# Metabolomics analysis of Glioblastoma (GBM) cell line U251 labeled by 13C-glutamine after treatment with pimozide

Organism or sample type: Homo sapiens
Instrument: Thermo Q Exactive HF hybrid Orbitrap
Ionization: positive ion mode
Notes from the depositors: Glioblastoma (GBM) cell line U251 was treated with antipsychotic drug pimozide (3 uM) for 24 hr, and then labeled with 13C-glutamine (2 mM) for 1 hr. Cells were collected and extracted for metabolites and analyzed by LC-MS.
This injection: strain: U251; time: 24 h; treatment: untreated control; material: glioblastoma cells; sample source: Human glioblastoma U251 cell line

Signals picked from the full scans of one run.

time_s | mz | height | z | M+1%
286 | 298.096 | 5.4e6 | 1 | 12
286 | 590.206 | 1.4e6 | 1 | 34
288 | 220.117 | 4.4e8 | 1 | 10
288 | 258.073 | 8.4e6 | 1 | 11
288 | 202.107 | 6.3e6 | 1 | 10
288 | 242.099 | 9.0e7 | 1 | 10
288 | 461.210 | 3.9e7 | 1 | 22
288 | 184.096 | 2.5e6 | - | -
289 | 61.028 | 3.5e6 | - | -
290 | 524.370 | 4.0e6 | 1 | 30
291 | 522.355 | 3.2e6 | 1 | 29
292 | 496.339 | 3.3e6 | 1 | 28
297 | 252.109 | 6.9e6 | 1 | 11
297 | 263.084 | 1.7e6 | - | -
301 | 218.138 | 2.1e6 | 1 | 12
307 | 102.128 | 1.4e6 | 1 | 7
308 | 162.058 | 1.5e6 | 1 | 7
309 | 349.116 | 2.2e6 | 1 | 14
311 | 258.108 | 3.4e6 | 1 | 11
315 | 60.044 | 3.2e6 | - | -
316 | 268.103 | 9.0e7 | 1 | 11
316 | 136.062 | 3.5e6 | 1 | 5
317 | 204.123 | 1.2e7 | 1 | 10
318 | 326.279 | 1.3e6 | - | -
323 | 207.112 | 1.4e6 | 1 | 13
324 | 192.159 | 2.2e6 | 1 | 10
326 | 156.138 | 3.2e6 | 1 | 10
328 | 173.128 | 1.5e6 | 1 | 8
333 | 136.061 | 2.6e7 | 1 | 5
334 | 148.042 | 6.2e6 | 1 | 5
343 | 137.045 | 1.5e6 | 1 | 5
344 | 212.052 | 1.8e6 | - | -
347 | 158.154 | 1.8e6 | - | -
348 | 103.054 | 8.2e6 | 1 | 8
348 | 166.086 | 2.4e8 | 1 | 10
348 | 120.080 | 8.9e7 | 1 | 9
348 | 131.049 | 2.2e6 | 1 | 11
348 | 188.068 | 1.4e6 | 1 | 14
350 | 202.180 | 7.3e6 | 1 | 12
350 | 146.117 | 6.7e6 | - | -
353 | 185.164 | 3.7e6 | 1 | 12
355 | 132.101 | 2.4e8 | 1 | 7
355 | 86.096 | 3.4e7 | 1 | 6
356 | 228.099 | 2.0e6 | - | -
358 | 168.065 | 1.6e6 | - | -
360 | 205.097 | 3.2e7 | 1 | 12
360 | 188.070 | 1.9e7 | 1 | 12
360 | 176.139 | 1.8e6 | 1 | 8
360 | 243.053 | 1.7e6 | 1 | 14
361 | 118.086 | 8.7e7 | 1 | 6
363 | 132.102 | 1.8e8 | 1 | 7
363 | 86.096 | 3.5e7 | 1 | 6
364 | 219.097 | 1.8e6 | 1 | 8
365 | 137.071 | 1.0e7 | - | -
366 | 104.107 | 2.6e7 | 1 | 6
366 | 167.092 | 6.8e6 | 1 | 7
368 | 134.027 | 6.6e6 | 1 | 4
370 | 150.058 | 7.0e7 | 1 | 5
370 | 133.031 | 1.7e7 | 1 | 5
370 | 322.054 | 3.5e6 | 1 | 12
370 | 104.053 | 3.2e6 | - | -
370 | 306.080 | 1.9e6 | - | -
371 | 284.098 | 6.1e6 | 1 | 11
371 | 473.384 | 1.9e6 | 1 | 32
371 | 237.196 | 1.9e6 | 2 | 34
374 | 148.042 | 1.7e6 | 1 | 7
374 | 166.053 | 1.4e6 | 1 | 5
376 | 221.092 | 2.6e6 | 1 | 13
376 | 172.144 | 3.7e6 | 1 | 8
377 | 320.188 | 1.2e7 | 1 | 20
377 | 161.596 | 2.6e6 | 2 | 20
377 | 160.598 | 8.2e6 | 2 | 19
377 | 307.082 | 1.4e6 | 2 | 28
378 | 170.092 | 2.4e6 | 1 | 6
380 | 152.070 | 4.4e6 | 1 | 8
380 | 170.081 | 6.2e7 | 1 | 9
380 | 130.086 | 3.4e6 | 1 | 7
380 | 162.112 | 1.1e8 | 1 | 7
382 | 118.086 | 1.2e8 | 1 | 6
382 | 72.081 | 2.6e7 | 1 | 4
384 | 157.097 | 1.5e6 | 1 | 6
385 | 282.119 | 4.4e6 | 1 | 12
385 | 116.070 | 4.0e8 | 1 | 6
385 | 121.087 | 1.1e8 | - | -
385 | 70.065 | 1.7e7 | 1 | 5
385 | 119.080 | 6.2e6 | - | -
385 | 231.133 | 5.4e6 | 1 | 11
385 | 120.084 | 3.4e6 | - | -
385 | 154.026 | 1.4e6 | - | -
386 | 236.150 | 3.0e6 | - | -
386 | 164.128 | 1.4e6 | 1 | 7
386 | 74.078 | 3.8e6 | - | -
387 | 60.044 | 2.4e6 | - | -
387 | 131.118 | 5.3e6 | 1 | 7
387 | 114.091 | 1.4e6 | 1 | 5
388 | 126.066 | 1.3e6 | - | -
389 | 114.066 | 1.3e7 | 1 | 4
390 | 146.092 | 1.6e6 | 1 | 7
391 | 60.064 | 1.6e6 | - | -
391 | 117.113 | 4.1e6 | - | -
391 | 153.090 | 2.3e6 | - | -
393 | 164.091 | 1.6e6 | 1 | 6
394 | 713.063 | 4.1e6 | - | -
394 | 711.066 | 3.4e6 | 1 | 9
394 | 715.060 | 3.2e6 | - | -
394 | 717.058 | 1.8e6 | 1 | 4
394 | 709.069 | 1.8e6 | - | -
394 | 180.105 | 1.7e6 | 1 | 7
394 | 150.112 | 1.5e6 | 1 | 5
394 | 309.137 | 1.6e7 | 1 | 16
394 | 188.074 | 4.1e6 | 1 | 8
395 | 122.071 | 8.3e6 | 1 | 7
395 | 144.048 | 2.4e6 | - | -
395 | 336.690 | 1.7e6 | - | -
395 | 775.850 | 1.7e6 | 1 | 11
396 | 112.895 | 5.9e7 | - | -
396 | 114.893 | 2.9e7 | - | -
396 | 186.828 | 3.4e6 | - | -
396 | 116.891 | 3.3e6 | - | -
396 | 188.825 | 2.9e6 | - | -
396 | 262.758 | 2.5e6 | - | -
396 | 260.760 | 2.0e6 | - | -
396 | 122.924 | 2.0e6 | - | -
396 | 264.755 | 1.3e6 | - | -
396 | 265.111 | 3.2e7 | 1 | 13
396 | 165.054 | 2.8e6 | 1 | 10
396 | 777.847 | 1.4e6 | - | -
396 | 773.853 | 1.4e6 | 1 | 10
396 | 758.915 | 1.3e6 | - | -
396 | 136.075 | 2.6e6 | - | -
396 | 754.920 | 2.4e6 | - | -
396 | 182.081 | 1.8e7 | 1 | 10
396 | 756.918 | 2.0e6 | - | -
396 | 752.923 | 1.9e6 | 1 | 11
397 | 733.993 | 3.1e6 | - | -
397 | 731.996 | 2.7e6 | 1 | 8
397 | 735.990 | 2.6e6 | - | -
397 | 737.988 | 1.4e6 | - | -
397 | 729.999 | 1.4e6 | 1 | 8
397 | 96.922 | 2.5e6 | - | -
397 | 60.056 | 7.2e6 | 1 | 2
398 | 713.063 | 6.1e6 | 1 | 4
398 | 711.066 | 5.1e6 | 1 | 7
398 | 717.058 | 2.8e6 | - | -
398 | 709.069 | 2.7e6 | 1 | 8
398 | 718.016 | 1.6e6 | - | -
398 | 720.015 | 1.3e6 | - | -
398 | 716.016 | 1.3e6 | - | -
398 | 80.948 | 4.0e6 | - | -
398 | 82.945 | 1.4e6 | - | -
399 | 155.010 | 1.5e6 | 1 | 4
399 | 176.055 | 2.4e6 | 1 | 8
399 | 194.048 | 1.7e6 | 1 | 6
399 | 198.097 | 1.6e6 | - | -
399 | 203.052 | 1.3e6 | - | -
399 | 162.112 | 4.5e6 | 1 | 7
399 | 193.119 | 9.0e6 | - | -
399 | 218.138 | 6.7e6 | 1 | 11
400 | 116.070 | 3.2e6 | 1 | 6
400 | 122.027 | 5.3e6 | 1 | 3
401 | 268.104 | 5.9e6 | - | -
401 | 117.066 | 5.9e6 | 1 | 5
401 | 244.092 | 3.9e6 | 1 | 10
401 | 112.050 | 3.5e6 | 1 | 4
402 | 266.074 | 1.8e6 | 1 | 9
403 | 60.044 | 3.2e6 | - | -
408 | 228.099 | 3.7e6 | 1 | 9
408 | 141.066 | 2.2e6 | 1 | 8
408 | 146.092 | 1.3e6 | 1 | 6
409 | 118.086 | 3.7e6 | 1 | 5
410 | 265.111 | 3.0e7 | 1 | 13
410 | 60.064 | 1.3e6 | - | -
410 | 144.047 | 1.5e6 | 1 | 6
410 | 122.924 | 1.8e7 | 1 | 1
410 | 272.914 | 1.0e7 | 1 | 5
410 | 136.940 | 8.4e6 | 1 | 2
410 | 258.899 | 6.8e6 | 1 | 4
410 | 204.927 | 6.5e6 | 1 | 4
410 | 286.930 | 4.9e6 | 1 | 6
410 | 122.071 | 3.7e6 | 1 | 7
410 | 190.912 | 3.6e6 | - | -
410 | 218.943 | 3.6e6 | - | -
410 | 312.300 | 3.0e6 | 1 | 22
410 | 288.888 | 2.4e6 | - | -
410 | 274.873 | 2.1e6 | - | -
410 | 438.878 | 1.4e6 | 1 | 11
410 | 370.891 | 1.3e6 | - | -
411 | 256.940 | 3.0e7 | 1 | 5
411 | 242.925 | 1.8e7 | 1 | 4
411 | 188.953 | 1.1e7 | 1 | 4
411 | 202.969 | 7.6e6 | 1 | 5
411 | 106.950 | 7.4e6 | - | -
411 | 120.966 | 5.4e6 | - | -
411 | 354.917 | 4.6e6 | 1 | 8
411 | 340.901 | 4.0e6 | 1 | 5
411 | 174.938 | 3.9e6 | - | -
411 | 422.905 | 3.5e6 | 1 | 8
411 | 436.920 | 2.7e6 | 1 | 10
411 | 284.972 | 2.5e6 | 1 | 5
411 | 408.889 | 2.4e6 | 1 | 8
411 | 490.893 | 2.4e6 | 1 | 9
411 | 504.908 | 2.3e6 | 1 | 10
411 | 368.932 | 2.1e6 | 1 | 9
411 | 572.894 | 1.4e6 | 1 | 8
411 | 518.924 | 1.4e6 | - | -
411 | 270.956 | 1.6e7 | 1 | 6
411 | 338.943 | 9.2e6 | 1 | 7
411 | 324.927 | 7.0e6 | 1 | 7
411 | 406.930 | 6.2e6 | 1 | 8
411 | 420.946 | 5.5e6 | 1 | 9
411 | 352.959 | 5.4e6 | 1 | 9
411 | 392.915 | 3.9e6 | 1 | 7
411 | 488.934 | 3.8e6 | 1 | 10
411 | 474.918 | 3.5e6 | 1 | 9
411 | 502.950 | 2.4e6 | 1 | 11
411 | 434.962 | 2.2e6 | 1 | 9
411 | 556.920 | 2.1e6 | 1 | 15
411 | 570.936 | 1.8e6 | 1 | 13
411 | 310.912 | 1.8e6 | - | -
411 | 460.902 | 1.6e6 | - | -
411 | 542.906 | 1.5e6 | 1 | 8
411 | 64.016 | 1.7e6 | - | -
411 | 60.056 | 8.7e6 | - | -
412 | 170.032 | 5.1e6 | 1 | 4
412 | 146.165 | 6.8e6 | 1 | 8
412 | 203.223 | 6.8e6 | - | -
412 | 132.076 | 9.1e7 | 1 | 4
412 | 136.048 | 6.5e6 | 1 | 5
412 | 154.058 | 1.3e7 | - | -
413 | 176.040 | 5.5e6 | 1 | 4
414 | 126.022 | 4.1e6 | 1 | 2
414 | 148.004 | 2.4e6 | - | -
414 | 169.985 | 5.0e6 | - | -
414 | 269.992 | 1.4e6 | - | -
415 | 134.019 | 8.2e6 | - | -
415 | 284.009 | 2.2e6 | 1 | 8
415 | 90.055 | 3.5e6 | 1 | 2
416 | 120.065 | 7.2e6 | 1 | 5
416 | 232.016 | 1.6e6 | - | -
416 | 382.006 | 1.3e6 | 1 | 7
416 | 396.022 | 1.3e6 | - | -
416 | 164.029 | 2.0e7 | 1 | 5
416 | 314.019 | 4.5e6 | 1 | 9
416 | 300.003 | 3.1e6 | 1 | 8
416 | 328.035 | 1.6e6 | - | -
416 | 246.032 | 2.7e6 | - | -
417 | 104.107 | 8.4e6 | - | -
417 | 280.091 | 5.0e7 | 1 | 9
417 | 258.109 | 2.2e7 | 1 | 9
417 | 296.065 | 4.1e6 | 1 | 10
417 | 430.081 | 1.9e6 | - | -
417 | 416.066 | 1.5e6 | 1 | 14
417 | 348.078 | 1.2e7 | - | -
417 | 362.094 | 7.3e6 | 1 | 12
417 | 172.979 | 3.7e7 | - | -
417 | 158.964 | 1.3e7 | - | -
417 | 308.954 | 9.2e6 | 1 | 6
417 | 227.954 | 1.3e6 | - | -
418 | 90.976 | 6.2e7 | - | -
418 | 104.070 | 1.7e6 | - | -
418 | 241.970 | 3.3e6 | - | -
418 | 294.938 | 1.8e6 | - | -
418 | 173.983 | 1.4e6 | - | -
418 | 376.941 | 6.4e6 | - | -
418 | 540.948 | 4.4e6 | - | -
418 | 444.928 | 2.7e6 | - | -
418 | 526.932 | 2.7e6 | - | -
418 | 608.935 | 2.4e6 | - | -
418 | 64.016 | 1.9e6 | - | -
418 | 594.919 | 1.3e6 | - | -
418 | 322.969 | 1.6e7 | - | -
418 | 486.975 | 6.8e6 | - | -
418 | 458.944 | 6.6e6 | 1 | 10
418 | 554.962 | 4.1e6 | 1 | 15
418 | 255.986 | 2.6e6 | - | -
418 | 690.934 | 1.5e6 | - | -
418 | 240.967 | 7.0e7 | - | -
418 | 226.951 | 3.4e7 | - | -
418 | 390.957 | 1.2e7 | 1 | 9
418 | 472.959 | 8.8e6 | 1 | 12
418 | 622.948 | 2.8e6 | - | -
419 | 129.066 | 4.6e6 | 1 | 6
420 | 187.998 | 1.5e6 | - | -
421 | 152.093 | 2.0e7 | - | -
421 | 135.066 | 1.1e7 | - | -
421 | 156.064 | 2.4e6 | - | -
421 | 169.058 | 1.6e6 | 1 | 5
421 | 174.075 | 2.9e7 | - | -
421 | 191.040 | 2.2e6 | - | -
421 | 88.058 | 1.3e6 | - | -
421 | 196.057 | 3.8e7 | - | -
421 | 346.046 | 7.5e6 | 1 | 5
421 | 278.059 | 7.4e6 | 1 | 3
421 | 264.044 | 5.3e6 | - | -
421 | 332.031 | 5.1e6 | 1 | 2
421 | 428.049 | 3.0e6 | 1 | 9
421 | 414.034 | 3.0e6 | 1 | 7
421 | 360.062 | 2.8e6 | 1 | 3
421 | 496.037 | 2.2e6 | 1 | 6
421 | 482.021 | 1.5e6 | - | -
421 | 564.023 | 1.5e6 | 1 | 7
421 | 510.053 | 1.5e6 | - | -
421 | 578.039 | 1.4e6 | - | -
421 | 157.048 | 1.6e6 | - | -
422 | 104.992 | 6.6e7 | 1 | 2
422 | 186.995 | 2.9e7 | - | -
422 | 254.982 | 4.5e7 | - | -
422 | 404.972 | 1.3e7 | - | -
422 | 336.985 | 1.2e7 | 1 | 9
422 | 268.998 | 9.4e6 | - | -
422 | 418.988 | 6.4e6 | - | -
422 | 351.000 | 3.1e6 | - | -
422 | 500.991 | 2.7e6 | - | -
422 | 568.978 | 2.4e6 | - | -
422 | 636.964 | 2.0e6 | - | -
422 | 64.016 | 1.8e6 | - | -
422 | 704.950 | 1.3e6 | - | -
423 | 64.016 | 1.7e6 | - | -
428 | 255.976 | 2.0e6 | - | -
428 | 120.003 | 1.2e7 | 1 | 2
428 | 284.009 | 1.8e6 | - | -
428 | 269.993 | 3.9e6 | 1 | 6
428 | 76.039 | 3.4e6 | 1 | 3
429 | 330.072 | 1.4e7 | 1 | 12
429 | 352.054 | 9.0e6 | 1 | 12
429 | 374.036 | 8.0e6 | 1 | 13
429 | 335.089 | 3.3e6 | 1 | 7
429 | 456.039 | 2.3e6 | 1 | 17
429 | 357.071 | 2.2e6 | 1 | 8
429 | 524.027 | 1.3e6 | 1 | 16
429 | 308.090 | 1.4e7 | 1 | 12
429 | 313.107 | 3.4e6 | 1 | 7
429 | 442.023 | 2.3e6 | 1 | 16
429 | 379.053 | 2.0e6 | 1 | 8
429 | 90.055 | 2.0e6 | 1 | 4
431 | 203.052 | 6.6e6 | 1 | 7
431 | 271.039 | 2.7e6 | 1 | 9
431 | 225.034 | 3.3e6 | 1 | 7
431 | 285.055 | 2.2e6 | 1 | 10
435 | 150.013 | 7.3e6 | 1 | 4
435 | 106.050 | 5.2e6 | - | -
436 | 366.075 | 2.0e6 | 1 | 9
436 | 296.008 | 1.8e6 | - | -
436 | 153.077 | 4.7e7 | 1 | 0
436 | 148.060 | 3.7e7 | 1 | 7
436 | 151.070 | 5.5e6 | - | -
436 | 88.058 | 3.6e6 | - | -
436 | 175.059 | 2.7e6 | - | -
436 | 170.042 | 2.3e6 | 1 | 8
436 | 152.074 | 1.6e6 | - | -
436 | 84.044 | 1.3e6 | 1 | 8
436 | 135.066 | 8.3e6 | - | -
436 | 106.068 | 1.6e6 | - | -
436 | 197.041 | 2.0e7 | - | -
436 | 192.024 | 1.7e7 | 1 | 7
436 | 219.023 | 8.0e6 | - | -
436 | 214.006 | 7.0e6 | 1 | 7
436 | 130.050 | 7.0e6 | 1 | 7
436 | 195.034 | 2.4e6 | - | -
436 | 301.025 | 2.2e6 | - | -
436 | 287.010 | 2.1e6 | - | -
436 | 281.993 | 1.7e6 | - | -
436 | 388.057 | 1.7e6 | - | -
436 | 154.058 | 1.4e6 | - | -
436 | 102.055 | 1.3e6 | - | -
437 | 218.186 | 1.9e6 | 1 | 12
442 | 123.055 | 1.3e6 | - | -
444 | 344.058 | 2.5e6 | 1 | 14
444 | 322.076 | 3.7e6 | 1 | 13
445 | 206.055 | 1.5e7 | 1 | 5
445 | 228.037 | 2.1e6 | 1 | 5
445 | 222.029 | 1.8e6 | 1 | 6
445 | 184.073 | 5.3e7 | 1 | 6
446 | 178.008 | 3.0e6 | 1 | 6
446 | 134.044 | 7.6e6 | 1 | 6
446 | 138.058 | 4.0e6 | - | -
446 | 182.022 | 1.4e6 | - | -
450 | 203.150 | 1.7e6 | 1 | 9
451 | 132.076 | 4.8e6 | - | -
452 | 212.043 | 4.1e7 | 1 | 4
452 | 216.014 | 6.5e6 | 1 | 4
452 | 234.025 | 6.0e6 | 1 | 4
452 | 237.996 | 3.2e6 | 1 | 4
460 | 608.088 | 3.8e6 | 1 | 20
460 | 630.068 | 1.6e6 | 1 | 19
463 | 277.139 | 2.8e6 | 1 | 13
465 | 142.948 | 5.9e6 | - | -
465 | 240.924 | 1.6e6 | - | -
466 | 98.984 | 2.4e6 | - | -
472 | 122.081 | 1.1e7 | 1 | 4
472 | 223.074 | 2.4e6 | 1 | 8
472 | 189.159 | 2.0e6 | 1 | 9
476 | 144.063 | 1.9e6 | 1 | 5
481 | 307.082 | 2.0e6 | 2 | 25
482 | 259.021 | 2.5e6 | - | -
512 | 147.112 | 2.7e7 | - | -
512 | 130.086 | 1.1e7 | 1 | 6
513 | 169.094 | 2.2e6 | 1 | 6
513 | 148.116 | 1.9e6 | - | -
518 | 178.058 | 3.6e6 | 1 | 7
